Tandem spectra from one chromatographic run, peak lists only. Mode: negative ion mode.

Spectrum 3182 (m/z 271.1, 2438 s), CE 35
strong (>30%): 225.1 253.1
medium (5-30%): 227.1 240.7 197.0
weak (<5%): 227.9 235.0 208.0

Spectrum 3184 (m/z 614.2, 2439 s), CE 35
strong (>30%): 592.8 567.7 549.9 499.0 546.0 354.3 459.9
medium (5-30%): 597.2 569.1 596.5

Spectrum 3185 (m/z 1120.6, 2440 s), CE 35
strong (>30%): 1103.2

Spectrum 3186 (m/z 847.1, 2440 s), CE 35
strong (>30%): 828.5 758.6 819.2
medium (5-30%): 831.8 782.5 800.8

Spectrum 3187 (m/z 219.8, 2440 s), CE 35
strong (>30%): 201.1 201.9
medium (5-30%): 219.8
weak (<5%): 204.9 174.9 149.2 173.9

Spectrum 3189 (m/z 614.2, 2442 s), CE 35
strong (>30%): 570.7 595.7 567.7 572.2 564.9
medium (5-30%): 546.2 588.1 596.4 554.6 524.3

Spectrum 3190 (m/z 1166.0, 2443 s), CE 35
strong (>30%): 1006.1
medium (5-30%): 906.1

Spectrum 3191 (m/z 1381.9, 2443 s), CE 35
strong (>30%): 1337.3

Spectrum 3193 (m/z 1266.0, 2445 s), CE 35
strong (>30%): 1106.1 1006.3 1116.1 906.4 1247.3 1246.4

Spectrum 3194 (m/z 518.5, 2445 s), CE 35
strong (>30%): 510.4 499.9 474.1 444.0 475.0 472.2 433.3 196.8 503.2 429.0

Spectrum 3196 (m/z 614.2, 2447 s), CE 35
strong (>30%): 595.9 567.9 576.0
medium (5-30%): 582.0 468.2 552.2 549.9 606.0 547.3 526.0

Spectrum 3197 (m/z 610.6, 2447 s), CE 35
strong (>30%): 592.1 351.1 580.4
medium (5-30%): 564.8 536.2 522.2 563.7 601.3 610.8 520.5

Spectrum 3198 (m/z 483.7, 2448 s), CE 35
strong (>30%): 465.2 437.2 438.1 438.9
medium (5-30%): 337.9 468.9 416.2 397.9 383.3 422.1

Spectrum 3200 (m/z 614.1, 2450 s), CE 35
strong (>30%): 449.9 568.0 570.7 595.8 552.5 438.2 592.9
medium (5-30%): 353.4 597.0 550.0

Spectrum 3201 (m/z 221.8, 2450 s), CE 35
strong (>30%): 203.8
medium (5-30%): 203.1 221.9 178.0 186.0 184.5 149.0 102.3 175.9 205.2

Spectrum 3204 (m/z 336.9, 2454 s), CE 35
strong (>30%): 190.9 292.9 273.1 319.3 211.0
medium (5-30%): 291.1 283.1 328.1 289.9 237.7

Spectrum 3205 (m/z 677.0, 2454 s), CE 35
strong (>30%): 653.8 654.9 631.3 658.9 633.5
medium (5-30%): 634.7 561.3 518.9 624.4 676.7

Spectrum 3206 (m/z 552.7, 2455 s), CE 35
strong (>30%): 552.7 507.1 484.9 534.6 506.0 449.0 456.4 479.9 453.3 321.1

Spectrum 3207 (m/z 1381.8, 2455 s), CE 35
strong (>30%): 1375.2 1373.3 1135.3

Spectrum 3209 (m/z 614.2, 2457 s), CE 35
strong (>30%): 567.9
medium (5-30%): 606.3 596.4 569.0 547.0 597.1 358.3
weak (<5%): 469.0 545.9 587.1

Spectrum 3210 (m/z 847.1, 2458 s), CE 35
strong (>30%): 703.5 782.9 774.6 828.9 829.8
medium (5-30%): 832.4 812.3 820.7 773.8 788.1

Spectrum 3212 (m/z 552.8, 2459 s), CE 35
strong (>30%): 535.0 506.0 543.3 552.8 511.0 529.5 485.0 507.2 525.6
medium (5-30%): 468.2

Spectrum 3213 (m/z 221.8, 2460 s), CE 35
strong (>30%): 203.7
medium (5-30%): 221.9 186.0 176.0
weak (<5%): 175.2 177.4 153.2

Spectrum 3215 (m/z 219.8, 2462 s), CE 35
strong (>30%): 201.1 202.0
medium (5-30%): 174.9 219.9
weak (<5%): 204.4 175.7 137.1

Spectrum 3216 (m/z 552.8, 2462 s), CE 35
strong (>30%): 543.7 506.9 478.9 553.0 544.5 507.9
medium (5-30%): 525.9 481.5 495.0 523.9

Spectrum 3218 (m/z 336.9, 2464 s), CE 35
strong (>30%): 292.9 190.9
medium (5-30%): 147.0 291.0 262.9
weak (<5%): 318.8 319.5 279.2

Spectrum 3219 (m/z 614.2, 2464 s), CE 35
strong (>30%): 568.0 516.5 574.0 526.8 339.1 568.8
medium (5-30%): 604.9 322.1 582.7 523.0

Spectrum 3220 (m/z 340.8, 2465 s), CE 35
strong (>30%): 296.9 294.9 323.1
medium (5-30%): 321.2 313.0 341.0 215.1
weak (<5%): 332.4

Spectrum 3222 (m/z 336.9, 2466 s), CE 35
strong (>30%): 191.0 292.8
medium (5-30%): 146.9 319.2 291.1 263.0 219.9 207.2
weak (<5%): 249.2 239.0

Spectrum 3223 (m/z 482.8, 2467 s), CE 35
strong (>30%): 336.8 465.1
medium (5-30%): 464.4 446.3 474.0 437.2 439.2 460.0 392.9 397.9

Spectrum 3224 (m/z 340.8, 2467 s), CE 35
strong (>30%): 294.9 296.8 323.0
medium (5-30%): 295.9 273.1 309.0 305.2 257.1
weak (<5%): 285.5 330.8

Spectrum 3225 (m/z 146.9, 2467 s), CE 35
strong (>30%): 102.9

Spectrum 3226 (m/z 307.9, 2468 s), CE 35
strong (>30%): 263.9 261.1
medium (5-30%): 289.2 271.0 262.1 287.1 290.2 230.2 228.4 229.2

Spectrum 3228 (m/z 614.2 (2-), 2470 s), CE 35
strong (>30%): 517.7 632.8 540.0 535.9 597.0 567.9 531.0 595.9 470.4 547.1

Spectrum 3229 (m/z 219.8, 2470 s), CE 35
strong (>30%): 201.2 202.0
medium (5-30%): 175.0
weak (<5%): 205.0 185.2 202.9 219.8

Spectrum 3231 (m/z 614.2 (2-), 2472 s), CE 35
strong (>30%): 606.1 583.9 594.7 567.4 569.8 571.2
medium (5-30%): 552.7 569.0 526.9 392.1

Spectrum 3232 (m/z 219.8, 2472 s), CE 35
strong (>30%): 201.1 202.0
medium (5-30%): 173.9
weak (<5%): 175.1 204.8 203.0

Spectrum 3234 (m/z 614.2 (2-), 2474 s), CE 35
strong (>30%): 1165.7 605.3 569.6 595.9 579.4
medium (5-30%): 613.8 633.8 567.6

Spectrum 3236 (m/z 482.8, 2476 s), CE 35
strong (>30%): 336.8
weak (<5%): 464.6 436.9 451.8 438.8 435.6 292.9 403.1

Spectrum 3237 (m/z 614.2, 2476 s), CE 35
strong (>30%): 567.6 540.1 570.1
medium (5-30%): 596.8 528.1 468.1 306.0 524.1 552.3 568.3

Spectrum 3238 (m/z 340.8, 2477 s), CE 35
strong (>30%): 296.9 294.9 322.9
weak (<5%): 313.0 322.2 340.8 250.8 285.1

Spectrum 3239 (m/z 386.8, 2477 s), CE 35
strong (>30%): 340.9
medium (5-30%): 369.1 368.4 343.1
weak (<5%): 348.3 357.5 358.7 345.4

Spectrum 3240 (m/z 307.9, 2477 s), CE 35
strong (>30%): 263.8
medium (5-30%): 261.1
weak (<5%): 289.3 287.5 250.3 262.3 217.9

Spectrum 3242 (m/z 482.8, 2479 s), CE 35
strong (>30%): 336.9
medium (5-30%): 473.5 464.7 438.7 435.8 191.1
weak (<5%): 421.3 437.0 414.9 409.0

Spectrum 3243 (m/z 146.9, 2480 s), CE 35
strong (>30%): 102.8

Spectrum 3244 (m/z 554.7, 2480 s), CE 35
strong (>30%): 480.8
medium (5-30%): 498.6 408.8 510.8 465.4 508.9 537.1
weak (<5%): 548.8 492.8 532.9

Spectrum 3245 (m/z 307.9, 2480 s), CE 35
strong (>30%): 263.9
medium (5-30%): 263.3 260.9 217.8 261.9 271.0 289.1
weak (<5%): 290.0 264.9 229.5

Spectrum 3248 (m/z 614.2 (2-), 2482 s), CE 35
strong (>30%): 595.8 584.6 567.8 597.4 606.0 591.6
medium (5-30%): 576.3 317.1 551.9 819.8

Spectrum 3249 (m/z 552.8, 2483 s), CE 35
strong (>30%): 529.7 533.9 552.6 536.0 506.4
medium (5-30%): 535.1 489.3 543.2 477.6 499.3

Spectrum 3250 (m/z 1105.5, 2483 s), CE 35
strong (>30%): 1096.9 1086.2
medium (5-30%): 1061.6 792.3 874.0

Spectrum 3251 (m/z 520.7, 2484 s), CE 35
strong (>30%): 482.4 489.1 475.2 502.8 501.9 477.0 484.0 453.0 485.4 474.3

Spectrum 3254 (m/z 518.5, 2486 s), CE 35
strong (>30%): 500.8 479.2 445.0 499.9 444.2
medium (5-30%): 471.9 431.1 481.9 472.8 457.0

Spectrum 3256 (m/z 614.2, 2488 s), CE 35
strong (>30%): 568.1 545.9 585.4 596.0 597.0 591.3 543.0 614.3 529.0 569.1

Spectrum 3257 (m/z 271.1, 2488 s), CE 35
strong (>30%): 225.1
medium (5-30%): 253.0 227.0
weak (<5%): 229.0 209.3

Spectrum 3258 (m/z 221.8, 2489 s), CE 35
strong (>30%): 203.9
medium (5-30%): 221.9 185.0
weak (<5%): 194.0 136.9 177.0 175.8 206.2

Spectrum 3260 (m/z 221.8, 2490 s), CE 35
strong (>30%): 203.9 203.1
medium (5-30%): 177.8 221.7
weak (<5%): 206.1 175.9 174.9

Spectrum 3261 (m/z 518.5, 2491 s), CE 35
strong (>30%): 475.5 474.0 404.1 426.4 430.2 501.6 500.0 482.0 500.8 449.8

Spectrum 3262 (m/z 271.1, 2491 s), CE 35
strong (>30%): 225.1 252.9
medium (5-30%): 227.0
weak (<5%): 228.0 204.9 243.3 234.9 206.4

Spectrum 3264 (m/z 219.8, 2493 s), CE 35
strong (>30%): 201.1 202.0
medium (5-30%): 220.0 203.1
weak (<5%): 184.0 205.2 145.9 182.0 175.1 175.8

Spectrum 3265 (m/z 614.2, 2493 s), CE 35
strong (>30%): 580.7 614.0 541.4 595.7 363.8 549.9 591.7 597.1 542.3 479.8

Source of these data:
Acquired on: LTQ-FT (Thermo Fisher Scientific)
Sample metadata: blank or medium control
Project: LC-MS analysis of parsley
